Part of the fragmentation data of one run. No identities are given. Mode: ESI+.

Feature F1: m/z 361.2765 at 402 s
m/z 77.0031 intensidad 0.100,
m/z 81.0690 intensidad 0.078,
m/z 90.9769 intensidad 1.000,
m/z 97.1281 intensidad 0.042,
m/z 149.0200 intensidad 0.040,
m/z 158.9625 intensidad 0.341,
m/z 226.9487 intensidad 0.295,
m/z 359.1783 intensidad 0.066

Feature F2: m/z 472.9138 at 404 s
m/z 90.9751 intensidad 0.082,
m/z 194.9820 intensidad 0.098,
m/z 199.1457 intensidad 0.065,
m/z 200.9504 intensidad 1.000,
m/z 201.9535 intensidad 0.149,
m/z 227.1258 intensidad 0.121,
m/z 276.1143 intensidad 0.079,
m/z 280.1197 intensidad 0.079,
m/z 301.2470 intensidad 0.058,
m/z 407.1814 intensidad 0.063,
m/z 417.3311 intensidad 0.077,
m/z 428.3469 intensidad 0.061,
m/z 451.1743 intensidad 0.065,
m/z 469.3519 intensidad 0.070,
m/z 471.0986 intensidad 0.070,
m/z 471.2993 intensidad 0.145

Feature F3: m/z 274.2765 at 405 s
m/z 88.0757 intensidad 0.092,
m/z 102.0907 intensidad 0.140,
m/z 103.0962 intensidad 0.046,
m/z 123.1214 intensidad 0.067,
m/z 212.2336 intensidad 0.062,
m/z 230.1420 intensidad 0.044,
m/z 230.2501 intensidad 0.102,
m/z 236.0932 intensidad 0.079,
m/z 247.1201 intensidad 0.067,
m/z 255.2485 intensidad 0.077,
m/z 256.2606 intensidad 0.275,
m/z 267.8413 intensidad 0.046,
m/z 274.2741 intensidad 1.000

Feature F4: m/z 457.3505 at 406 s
m/z 147.1119 intensidad 0.102,
m/z 184.8882 intensidad 0.295,
m/z 212.2028 intensidad 0.136,
m/z 240.2344 intensidad 0.079,
m/z 251.0915 intensidad 0.077,
m/z 252.8744 intensidad 0.197,
m/z 252.9645 intensidad 0.113,
m/z 254.0779 intensidad 0.045,
m/z 256.9734 intensidad 0.127,
m/z 284.8126 intensidad 0.054,
m/z 286.3102 intensidad 0.066,
m/z 293.1500 intensidad 0.061,
m/z 355.2950 intensidad 0.129,
m/z 387.2781 intensidad 0.057,
m/z 398.1855 intensidad 0.066,
m/z 437.3279 intensidad 0.052,
m/z 443.7884 intensidad 0.073,
m/z 454.4948 intensidad 0.057,
m/z 455.3346 intensidad 0.197,
m/z 457.3463 intensidad 1.000

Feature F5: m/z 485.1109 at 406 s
m/z 90.9799 intensidad 0.140,
m/z 133.0274 intensidad 0.108,
m/z 148.9314 intensidad 0.089,
m/z 200.2011 intensidad 0.151,
m/z 201.0619 intensidad 0.129,
m/z 207.0993 intensidad 0.081,
m/z 225.0439 intensidad 0.076,
m/z 228.2381 intensidad 0.111,
m/z 263.0875 intensidad 0.102,
m/z 264.9247 intensidad 0.092,
m/z 282.8168 intensidad 0.081,
m/z 283.2653 intensidad 0.232,
m/z 284.8403 intensidad 0.076,
m/z 299.0804 intensidad 0.084,
m/z 303.8017 intensidad 0.065,
m/z 304.0352 intensidad 0.081,
m/z 311.2882 intensidad 0.086,
m/z 327.1581 intensidad 0.105,
m/z 395.1831 intensidad 0.132,
m/z 423.4519 intensidad 0.108,
m/z 482.4939 intensidad 0.154,
m/z 485.1171 intensidad 1.000

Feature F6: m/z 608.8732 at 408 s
m/z 126.9721 intensidad 0.036,
m/z 132.9630 intensidad 0.046,
m/z 158.9640 intensidad 0.129,
m/z 174.0173 intensidad 0.035,
m/z 179.1049 intensidad 0.044,
m/z 184.8940 intensidad 0.034,
m/z 200.9256 intensidad 0.033,
m/z 200.9534 intensidad 1.000,
m/z 201.9555 intensidad 0.162,
m/z 202.9563 intensidad 0.042,
m/z 221.1155 intensidad 0.038,
m/z 226.9488 intensidad 0.112,
m/z 227.9556 intensidad 0.037,
m/z 258.8923 intensidad 0.053,
m/z 282.2768 intensidad 0.046,
m/z 307.2606 intensidad 0.036,
m/z 336.9234 intensidad 0.066,
m/z 346.3272 intensidad 0.034,
m/z 403.2064 intensidad 0.038,
m/z 404.9193 intensidad 0.049,
m/z 478.9877 intensidad 0.041,
m/z 486.1001 intensidad 0.052

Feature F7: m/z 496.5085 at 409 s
m/z 83.0584 intensidad 0.291,
m/z 90.9758 intensidad 1.000,
m/z 158.9653 intensidad 0.550,
m/z 184.8853 intensidad 0.151,
m/z 212.2387 intensidad 0.228,
m/z 213.2359 intensidad 0.081,
m/z 214.2459 intensidad 0.062,
m/z 226.8722 intensidad 0.063,
m/z 226.9518 intensidad 0.952,
m/z 230.2472 intensidad 0.123,
m/z 231.2561 intensidad 0.094,
m/z 237.1072 intensidad 0.063,
m/z 240.2677 intensidad 0.262,
m/z 243.8480 intensidad 0.079,
m/z 258.2767 intensidad 0.140,
m/z 280.0851 intensidad 0.081,
m/z 283.2588 intensidad 0.082,
m/z 295.8767 intensidad 0.068,
m/z 297.1265 intensidad 0.063,
m/z 311.2961 intensidad 0.449,
m/z 312.2957 intensidad 0.072,
m/z 496.5056 intensidad 0.164

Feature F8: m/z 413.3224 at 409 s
m/z 119.0848 intensidad 0.102,
m/z 135.0760 intensidad 0.056,
m/z 145.1004 intensidad 0.078,
m/z 209.0160 intensidad 0.044,
m/z 231.1253 intensidad 0.075,
m/z 235.1803 intensidad 0.056,
m/z 343.2204 intensidad 0.056,
m/z 344.1140 intensidad 0.048,
m/z 344.2373 intensidad 0.068,
m/z 357.1221 intensidad 0.053,
m/z 370.1593 intensidad 0.053,
m/z 409.9148 intensidad 0.043,
m/z 411.1940 intensidad 0.046,
m/z 411.2910 intensidad 0.036,
m/z 413.3222 intensidad 1.000

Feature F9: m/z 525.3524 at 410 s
m/z 80.0491 intensidad 0.055,
m/z 82.9453 intensidad 0.061,
m/z 110.0699 intensidad 0.048,
m/z 158.9654 intensidad 0.061,
m/z 177.1810 intensidad 0.047,
m/z 184.8903 intensidad 0.061,
m/z 185.8835 intensidad 0.102,
m/z 218.9226 intensidad 0.065,
m/z 252.8758 intensidad 0.404,
m/z 281.9872 intensidad 0.047,
m/z 283.2641 intensidad 1.000,
m/z 304.1981 intensidad 0.051,
m/z 312.2941 intensidad 0.066,
m/z 320.8610 intensidad 0.045,
m/z 387.8764 intensidad 0.059,
m/z 418.9957 intensidad 0.047,
m/z 491.4130 intensidad 0.050,
m/z 491.4393 intensidad 0.065,
m/z 495.5321 intensidad 0.051,
m/z 522.5948 intensidad 0.056,
m/z 523.3458 intensidad 0.052,
m/z 525.3499 intensidad 0.703

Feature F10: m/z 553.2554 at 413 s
m/z 80.9471 intensidad 0.021,
m/z 90.9752 intensidad 0.033,
m/z 96.0107 intensidad 0.031,
m/z 146.9978 intensidad 0.032,
m/z 158.9612 intensidad 0.058,
m/z 165.0850 intensidad 0.020,
m/z 182.9973 intensidad 0.021,
m/z 185.8896 intensidad 0.028,
m/z 200.9496 intensidad 0.027,
m/z 211.0381 intensidad 0.025,
m/z 250.1203 intensidad 0.034,
m/z 285.0511 intensidad 0.027,
m/z 298.3401 intensidad 0.025,
m/z 312.2969 intensidad 0.020,
m/z 350.9503 intensidad 0.029,
m/z 419.1817 intensidad 0.059,
m/z 420.1848 intensidad 0.054,
m/z 537.2568 intensidad 0.027,
m/z 550.6266 intensidad 0.109,
m/z 551.3599 intensidad 0.029,
m/z 551.6229 intensidad 0.033,
m/z 553.2545 intensidad 1.000

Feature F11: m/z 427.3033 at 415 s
m/z 90.9761 intensidad 1.000,
m/z 121.0654 intensidad 0.029,
m/z 135.0965 intensidad 0.046,
m/z 151.0724 intensidad 0.033,
m/z 158.9644 intensidad 0.499,
m/z 163.0714 intensidad 0.056,
m/z 163.1492 intensidad 0.044,
m/z 226.9481 intensidad 0.154,
m/z 239.0863 intensidad 0.047,
m/z 249.0016 intensidad 0.039,
m/z 273.1146 intensidad 0.034,
m/z 310.8503 intensidad 0.054,
m/z 311.3009 intensidad 0.038,
m/z 317.1295 intensidad 0.030,
m/z 357.1469 intensidad 0.167,
m/z 358.1499 intensidad 0.034,
m/z 359.1407 intensidad 0.033,
m/z 363.1884 intensidad 0.037,
m/z 367.2070 intensidad 0.033,
m/z 381.2972 intensidad 0.047,
m/z 425.2831 intensidad 0.319,
m/z 427.3028 intensidad 0.794

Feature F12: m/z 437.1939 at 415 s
m/z 128.9532 intensidad 0.062,
m/z 184.8895 intensidad 0.245,
m/z 205.0794 intensidad 0.078,
m/z 231.1347 intensidad 0.041,
m/z 243.0954 intensidad 0.064,
m/z 252.8735 intensidad 0.151,
m/z 301.2110 intensidad 0.055,
m/z 346.7914 intensidad 0.062,
m/z 354.1573 intensidad 0.059,
m/z 358.1554 intensidad 0.053,
m/z 367.2623 intensidad 0.091,
m/z 371.1722 intensidad 0.064,
m/z 375.2186 intensidad 0.073,
m/z 409.2086 intensidad 0.044,
m/z 417.9793 intensidad 0.068,
m/z 434.3817 intensidad 0.055,
m/z 435.2674 intensidad 0.044,
m/z 437.1962 intensidad 1.000

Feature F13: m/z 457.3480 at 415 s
m/z 86.0615 intensidad 0.040,
m/z 139.0708 intensidad 0.039,
m/z 182.9458 intensidad 0.042,
m/z 184.8880 intensidad 0.244,
m/z 187.0582 intensidad 0.046,
m/z 187.2299 intensidad 0.051,
m/z 200.2052 intensidad 0.040,
m/z 212.2001 intensidad 0.035,
m/z 227.1681 intensidad 0.037,
m/z 228.2255 intensidad 0.057,
m/z 271.1112 intensidad 0.040,
m/z 272.1740 intensidad 0.042,
m/z 284.8167 intensidad 0.037,
m/z 290.2103 intensidad 0.058,
m/z 313.1373 intensidad 0.060,
m/z 329.1839 intensidad 0.050,
m/z 361.2870 intensidad 0.048,
m/z 417.1978 intensidad 0.093,
m/z 427.3226 intensidad 0.036,
m/z 454.4492 intensidad 0.052,
m/z 455.3408 intensidad 0.055,
m/z 457.3493 intensidad 1.000

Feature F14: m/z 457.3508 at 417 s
m/z 83.0472 intensidad 0.056,
m/z 90.9799 intensidad 0.073,
m/z 97.0611 intensidad 0.050,
m/z 107.0863 intensidad 0.048,
m/z 125.0984 intensidad 0.070,
m/z 165.0865 intensidad 0.060,
m/z 184.8863 intensidad 0.284,
m/z 189.0105 intensidad 0.057,
m/z 193.0865 intensidad 0.050,
m/z 198.1591 intensidad 0.095,
m/z 232.9204 intensidad 0.045,
m/z 252.8767 intensidad 0.050,
m/z 258.9945 intensidad 0.048,
m/z 283.2581 intensidad 0.050,
m/z 320.8704 intensidad 0.083,
m/z 361.1956 intensidad 0.050,
m/z 387.1693 intensidad 0.056,
m/z 397.1670 intensidad 0.082,
m/z 403.3222 intensidad 0.054,
m/z 453.7104 intensidad 0.057,
m/z 455.3313 intensidad 0.102,
m/z 457.3501 intensidad 1.000

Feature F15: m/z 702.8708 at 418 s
m/z 90.9780 intensidad 0.132,
m/z 158.9634 intensidad 0.348,
m/z 181.0841 intensidad 0.024,
m/z 193.1206 intensidad 0.025,
m/z 218.1142 intensidad 0.031,
m/z 226.9518 intensidad 1.000,
m/z 227.9565 intensidad 0.084,
m/z 294.8676 intensidad 0.036,
m/z 294.9358 intensidad 0.044,
m/z 362.8440 intensidad 0.038,
m/z 362.9306 intensidad 0.198,
m/z 363.9256 intensidad 0.042,
m/z 364.9338 intensidad 0.030,
m/z 377.2346 intensidad 0.026,
m/z 430.8423 intensidad 0.038,
m/z 430.9210 intensidad 0.051,
m/z 528.3408 intensidad 0.027,
m/z 531.3937 intensidad 0.023,
m/z 605.4054 intensidad 0.032,
m/z 682.9684 intensidad 0.025,
m/z 699.9745 intensidad 0.047,
m/z 700.1586 intensidad 0.023

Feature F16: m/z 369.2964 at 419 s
m/z 83.0608 intensidad 0.078,
m/z 90.9763 intensidad 0.055,
m/z 123.0347 intensidad 0.072,
m/z 164.9394 intensidad 0.115,
m/z 184.8878 intensidad 0.344,
m/z 185.9000 intensidad 0.049,
m/z 200.9504 intensidad 0.072,
m/z 217.1611 intensidad 0.102,
m/z 369.2975 intensidad 1.000

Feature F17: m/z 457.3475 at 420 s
m/z 79.0566 intensidad 0.076,
m/z 83.0580 intensidad 0.037,
m/z 135.0806 intensidad 0.051,
m/z 184.8896 intensidad 0.224,
m/z 200.2065 intensidad 0.019,
m/z 218.2178 intensidad 0.035,
m/z 227.1024 intensidad 0.034,
m/z 227.2272 intensidad 0.059,
m/z 250.8816 intensidad 0.035,
m/z 252.8768 intensidad 0.222,
m/z 273.1408 intensidad 0.036,
m/z 320.2716 intensidad 0.034,
m/z 322.1568 intensidad 0.048,
m/z 322.9758 intensidad 0.046,
m/z 335.1821 intensidad 0.043,
m/z 378.9252 intensidad 0.034,
m/z 413.2096 intensidad 0.019,
m/z 439.3199 intensidad 0.029,
m/z 455.2765 intensidad 0.079,
m/z 457.3492 intensidad 1.000

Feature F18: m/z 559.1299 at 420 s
m/z 90.9753 intensidad 0.156,
m/z 138.0579 intensidad 0.055,
m/z 158.9616 intensidad 0.101,
m/z 177.0157 intensidad 0.047,
m/z 200.9570 intensidad 0.078,
m/z 208.9317 intensidad 0.046,
m/z 216.9195 intensidad 0.142,
m/z 216.9439 intensidad 0.047,
m/z 226.9496 intensidad 0.107,
m/z 241.2336 intensidad 0.049,
m/z 255.2319 intensidad 0.055,
m/z 283.2610 intensidad 0.239,
m/z 284.2652 intensidad 0.063,
m/z 311.2962 intensidad 0.430,
m/z 312.3037 intensidad 0.089,
m/z 352.9034 intensidad 0.047,
m/z 357.0746 intensidad 0.056,
m/z 357.1445 intensidad 0.097,
m/z 490.9724 intensidad 0.064,
m/z 556.3951 intensidad 0.052,
m/z 557.3659 intensidad 0.048,
m/z 559.1319 intensidad 1.000

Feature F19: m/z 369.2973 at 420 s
m/z 144.1310 intensidad 0.062,
m/z 147.0654 intensidad 0.052,
m/z 184.8879 intensidad 0.266,
m/z 244.0127 intensidad 0.063,
m/z 266.9973 intensidad 0.070,
m/z 299.0636 intensidad 0.127,
m/z 346.9937 intensidad 0.079,
m/z 367.1676 intensidad 0.070,
m/z 367.2918 intensidad 0.052,
m/z 369.2975 intensidad 1.000

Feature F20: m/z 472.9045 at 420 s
m/z 80.9466 intensidad 0.076,
m/z 90.9761 intensidad 0.155,
m/z 127.9773 intensidad 0.105,
m/z 132.9844 intensidad 0.085,
m/z 182.9459 intensidad 0.074,
m/z 200.9526 intensidad 1.000,
m/z 201.9525 intensidad 0.065,
m/z 205.0030 intensidad 0.044,
m/z 226.9466 intensidad 0.083,
m/z 271.0722 intensidad 0.100,
m/z 273.1871 intensidad 0.061,
m/z 288.9312 intensidad 0.081,
m/z 311.1494 intensidad 0.072,
m/z 336.9308 intensidad 0.057,
m/z 392.9883 intensidad 0.085,
m/z 426.3482 intensidad 0.057,
m/z 428.7536 intensidad 0.048,
m/z 469.3692 intensidad 0.057,
m/z 470.2689 intensidad 0.061,
m/z 471.2945 intensidad 0.142,
m/z 471.3540 intensidad 0.338

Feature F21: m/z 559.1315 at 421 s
m/z 80.9481 intensidad 0.010,
m/z 90.9765 intensidad 0.012,
m/z 149.0417 intensidad 0.006,
m/z 158.9627 intensidad 0.024,
m/z 174.9537 intensidad 0.006,
m/z 200.9507 intensidad 0.011,
m/z 223.0634 intensidad 0.013,
m/z 224.0645 intensidad 0.007,
m/z 225.0420 intensidad 0.010,
m/z 226.9495 intensidad 0.013,
m/z 227.0405 intensidad 0.010,
m/z 266.9995 intensidad 0.011,
m/z 283.2619 intensidad 0.019,
m/z 285.0069 intensidad 0.007,
m/z 300.0615 intensidad 0.025,
m/z 311.2931 intensidad 0.051,
m/z 312.2986 intensidad 0.012,
m/z 355.0711 intensidad 0.010,
m/z 357.0611 intensidad 0.008,
m/z 358.0708 intensidad 0.010,
m/z 557.4390 intensidad 0.006,
m/z 559.1318 intensidad 1.000

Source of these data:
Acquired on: maXis
Study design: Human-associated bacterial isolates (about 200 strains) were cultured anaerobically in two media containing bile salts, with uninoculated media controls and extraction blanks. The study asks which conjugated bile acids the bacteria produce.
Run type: blank
Method: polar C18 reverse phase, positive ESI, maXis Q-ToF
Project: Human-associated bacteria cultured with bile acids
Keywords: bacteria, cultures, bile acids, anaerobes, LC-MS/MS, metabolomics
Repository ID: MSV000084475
